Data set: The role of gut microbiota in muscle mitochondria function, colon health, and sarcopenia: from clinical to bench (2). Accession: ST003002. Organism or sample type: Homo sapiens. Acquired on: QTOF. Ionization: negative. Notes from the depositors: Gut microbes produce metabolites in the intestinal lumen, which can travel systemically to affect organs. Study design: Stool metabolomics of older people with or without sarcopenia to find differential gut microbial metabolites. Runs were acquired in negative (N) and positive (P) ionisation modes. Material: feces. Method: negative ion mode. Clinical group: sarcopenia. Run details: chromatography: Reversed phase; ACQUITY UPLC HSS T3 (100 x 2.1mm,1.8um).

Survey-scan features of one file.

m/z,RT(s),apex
61.989,41,2.2e3
143.991,41,1.7e3
159.966,42,2.8e3
980.013,42,2.0e3
141.017,42,2.3e4
352.945,42,6.5e3
145.098,42,4.7e3
434.947,42,3.3e3
336.970,42,3.1e3
254.968,42,2.3e3
243.075,42,2.1e3
238.994,42,1.5e3
156.991,43,5.4e4
59.015,43,1.9e4
450.921,43,5.4e3
548.897,43,2.4e3
532.924,43,1.5e3
646.874,43,1.3e3
96.960,43,4.4e4
330.869,43,3.4e3
79.958,43,2.3e3
232.893,43,1.7e3
98.957,43,1.4e3
428.846,43,1.2e3
132.031,44,4.1e3
104.036,44,3.0e3
116.973,44,1.6e3
301.000,44,1.3e3
108.903,45,4.4e3
110.900,45,3.5e3
343.036,45,2.9e3
283.027,45,2.7e3
193.035,45,1.4e3
201.026,45,5.6e4
146.046,45,2.2e4
139.007,45,5.3e3
176.981,45,4.8e3
230.052,45,3.4e3
178.979,45,2.6e3
359.014,45,1.9e3
157.036,45,1.8e3
145.062,45,1.5e3
228.036,45,1.4e3
257.933,45,1.3e3
217.003,46,1.4e4
299.003,46,7.0e3
120.064,46,6.2e3
88.041,46,4.4e3
184.002,46,4.3e3
132.947,46,3.7e3
152.986,46,1.6e3
131.082,46,1.4e3
396.979,46,4.7e3
281.978,46,2.2e3
314.980,46,1.4e3
412.956,46,1.3e3
478.981,46,1.2e3
186.017,46,1.2e3
494.956,47,5.1e3
218.040,47,1.7e3
510.933,47,1.5e3
592.933,47,1.2e3
156.991,47,8.0e4
59.015,47,2.6e4
141.017,47,1.7e4
450.921,47,1.3e4
352.945,47,1.2e4
548.898,47,7.0e3
646.875,47,4.5e3
434.947,47,3.6e3
254.967,47,3.3e3
336.971,47,2.9e3
532.923,47,2.4e3
630.901,47,2.3e3
744.851,47,2.2e3
648.872,47,2.1e3
550.897,47,2.0e3
238.994,47,1.7e3
300.049,48,4.2e3
496.000,48,1.2e3
212.033,48,1.7e3
152.083,49,1.4e3
202.072,49,7.5e4
114.056,49,8.4e3
119.035,49,6.3e3
100.041,49,4.8e3
89.025,49,4.2e3
101.025,49,3.7e3
220.082,49,2.3e3
341.153,49,1.9e3
71.014,49,1.6e3
118.051,49,1.3e3
159.078,49,1.3e3
146.046,50,1.6e4
337.161,50,9.6e3
172.062,50,7.0e3
169.062,50,5.9e3
102.056,50,5.2e3
423.161,50,4.7e3
174.041,50,3.7e3
132.030,50,2.5e3
318.130,50,2.4e3
260.077,50,1.8e3
390.151,50,1.3e3
116.072,50,4.2e4
128.036,50,8.1e3
256.059,50,4.4e3
187.108,50,3.1e3
334.075,50,2.1e3
193.072,50,1.7e3
217.119,50,1.7e3
85.030,50,1.3e3
245.113,50,1.2e3
290.088,51,5.9e3
105.019,51,3.1e3
128.072,51,3.0e3
147.030,51,1.9e3
191.056,51,1.8e3
132.067,51,1.5e3
323.098,51,1.4e3
161.045,51,1.3e3
175.070,51,1.3e3
139.007,51,2.8e3
152.986,51,1.8e3
200.057,51,1.5e3
188.056,52,9.0e3
199.061,52,5.0e3
148.043,52,1.7e3
135.031,52,1.7e3
243.062,52,1.6e3
111.020,52,3.0e3
180.067,52,1.4e3
217.003,53,1.3e4
201.025,53,1.2e4
343.036,53,5.7e3
359.014,53,2.6e3
374.991,53,1.3e3
192.958,53,1.3e3
249.978,54,2.8e3
219.977,54,2.5e3
291.988,54,1.3e3
151.026,54,3.1e3
189.957,55,2.6e3
146.966,56,2.1e3
122.025,56,1.6e3
130.088,59,3.1e3
219.849,65,2.4e3
93.047,65,1.4e3
203.104,65,1.3e3
141.868,65,2.8e3
143.865,65,2.0e3
221.849,66,2.8e3
164.837,66,1.8e3
125.874,66,1.5e3
197.808,66,1.2e4
195.811,66,1.2e4
160.842,66,8.6e3
162.840,66,8.0e3
199.805,66,5.5e3
187.109,66,1.5e3
201.802,66,1.3e3
96.961,67,9.9e4
135.031,67,1.2e4
78.035,67,4.7e3
79.958,67,4.4e3
111.020,67,3.3e3
183.016,67,3.1e3
148.043,67,3.0e3
98.957,67,2.7e3
217.119,67,2.0e3
167.021,67,1.5e3
188.056,68,1.7e4
180.067,68,1.4e4
122.025,68,5.3e3
61.989,68,2.9e3
144.066,68,1.9e3
128.036,68,1.7e3
199.061,68,1.3e3
151.026,68,6.8e4
306.058,68,3.9e3
108.020,68,3.0e3
243.062,69,6.4e3
279.038,69,4.2e3
168.047,71,3.5e3
245.114,71,1.8e3
130.088,72,6.7e4
175.025,72,2.8e3
121.045,74,4.0e4
77.055,74,7.6e3
102.028,74,2.8e3
125.874,74,1.9e3
245.909,75,4.6e3
281.886,75,4.0e3
117.020,75,5.5e3
283.882,75,3.6e3
241.884,76,1.4e3
267.073,78,8.9e3
282.084,79,3.4e3
202.072,88,2.3e3
196.048,89,1.4e3
143.865,90,2.7e3
215.886,93,3.0e3
253.861,93,1.5e3
251.863,93,1.6e3
239.931,94,1.3e3
181.036,96,2.4e3
197.032,96,1.3e3
189.957,101,1.6e3
131.035,103,8.4e3
87.046,104,4.7e3
187.108,104,1.6e3
231.135,106,1.2e3
164.072,109,5.4e4
147.046,109,2.6e3
122.894,109,1.4e3
175.061,111,1.2e3
165.042,112,2.7e3
241.083,113,1.6e3
173.082,113,1.6e3
117.056,113,1.2e3
259.130,114,1.8e3
249.978,115,1.8e3
258.145,120,1.6e3
229.155,121,1.5e3
131.035,122,7.3e3
87.046,122,3.7e3
218.103,123,1.6e4
141.868,126,4.4e3
229.155,131,3.6e3
160.040,136,1.0e4
206.046,136,3.9e3
178.051,136,1.6e3
185.082,136,2.7e3
184.062,139,2.2e3
215.092,141,2.0e3
208.114,141,5.6e3
129.056,142,5.0e3
203.083,143,8.9e3
145.051,144,1.4e3
131.071,145,2.6e3
198.033,146,4.1e3
200.030,146,1.4e3
145.051,151,2.5e3
201.077,153,3.3e3
129.056,154,8.8e3
143.071,154,2.1e3
361.095,154,2.2e3
324.023,155,2.7e3
189.077,156,1.9e3
243.171,157,1.7e3
157.087,162,2.1e4
458.261,162,1.9e3
233.139,164,1.4e3
316.187,165,2.3e3
137.061,167,3.9e3
181.050,167,3.3e3
213.076,169,2.0e3
145.051,170,1.3e3
486.256,170,1.6e3
358.198,172,1.3e3
227.092,176,2.9e3
178.087,176,5.0e3
222.077,176,2.0e3
119.018,178,1.4e3
357.214,180,1.7e3
183.083,182,8.8e4
139.092,182,5.4e3
343.923,182,2.1e3
182.076,182,2.0e3
345.920,182,1.8e3
268.059,182,1.4e3
181.050,183,2.5e3
243.087,184,1.2e4
197.082,184,6.7e3
403.928,184,3.2e3
211.061,184,3.2e3
121.066,184,2.8e3
367.951,184,1.9e3
123.082,184,1.6e3
229.098,185,1.5e4
87.046,185,5.4e4
159.066,185,3.2e3
274.165,186,1.5e3
151.040,187,6.1e3
313.878,187,2.6e3
311.881,187,2.3e3
107.051,187,2.0e3
143.071,190,1.5e3
229.098,191,3.3e3
516.212,192,2.5e3
245.013,194,1.6e3
285.171,195,1.8e4
321.147,195,2.7e3
231.069,195,1.5e3
446.011,195,1.3e3
305.069,196,1.3e4
183.066,200,1.5e3
307.085,201,1.4e3
107.051,202,2.6e4
311.881,202,3.6e3
152.036,202,2.1e3
121.029,202,2.0e3
139.041,202,2.0e3
93.035,202,1.4e3
151.040,202,1.3e3
299.149,204,2.3e3
459.998,204,2.0e3
458.002,204,1.7e3
432.980,204,1.4e3
215.092,209,1.3e3
190.051,212,4.9e3
146.062,212,2.2e3
239.092,212,1.6e3
209.046,213,2.0e3
225.113,214,1.1e4
349.978,214,1.4e3
159.066,215,8.5e3
115.077,215,1.6e3
119.053,216,1.8e3
343.085,218,1.8e3
598.355,219,2.5e3
165.056,220,8.7e4
325.897,220,5.0e3
210.041,220,2.0e3
329.891,220,1.3e3
145.087,221,3.2e3
227.129,222,3.2e3
241.108,222,3.4e3
184.098,223,1.6e3
159.066,223,1.2e3
468.245,225,2.1e3
173.082,226,5.0e3
219.978,227,1.9e3
221.847,229,3.4e3
217.003,230,2.7e3
219.848,232,5.7e3
209.046,232,1.3e3
217.107,234,1.6e3
247.058,235,1.3e3
250.033,236,3.5e3
165.056,236,7.8e5
331.119,236,1.2e5
121.066,236,9.0e4
119.050,236,2.8e4
325.897,236,2.3e4
197.808,236,1.7e4
195.811,236,1.5e4
160.842,236,1.2e4
329.103,236,8.4e3
455.982,236,4.3e3
535.127,236,1.9e3
187.037,236,1.5e3
432.060,236,1.5e3
201.802,236,1.3e3
106.043,237,1.3e4
162.839,237,1.0e4
199.805,237,8.0e3
210.041,237,7.6e3
353.100,237,6.4e3
329.891,237,4.7e3
164.836,237,2.8e3
223.014,237,2.1e3
285.004,237,1.9e3
135.046,237,1.7e3
209.045,237,1.8e3
187.007,238,2.5e3
156.072,240,7.1e4
500.218,240,1.2e4
112.082,240,6.0e3
323.161,240,2.3e3
98.067,240,8.6e4
316.913,240,2.5e3
318.910,240,2.2e3
97.060,241,3.0e3
155.065,241,2.1e3
392.098,242,1.7e3
146.062,244,1.9e3
174.056,244,1.8e3
265.046,244,1.6e3
423.119,244,1.5e3
190.051,244,1.3e3
204.067,245,3.2e4
220.061,245,1.3e4
144.045,245,7.8e3
158.061,245,4.8e3
128.051,245,2.5e3
349.119,245,1.3e3
249.051,245,2.3e3
328.931,245,1.3e3
236.056,245,1.3e3
193.050,246,1.6e3
101.061,247,9.7e4
319.129,248,1.3e3
327.086,250,2.3e3
143.865,250,1.7e3
287.149,251,1.4e3
301.144,253,1.8e3
307.166,256,2.1e3
101.061,256,8.9e4
315.123,257,3.2e4
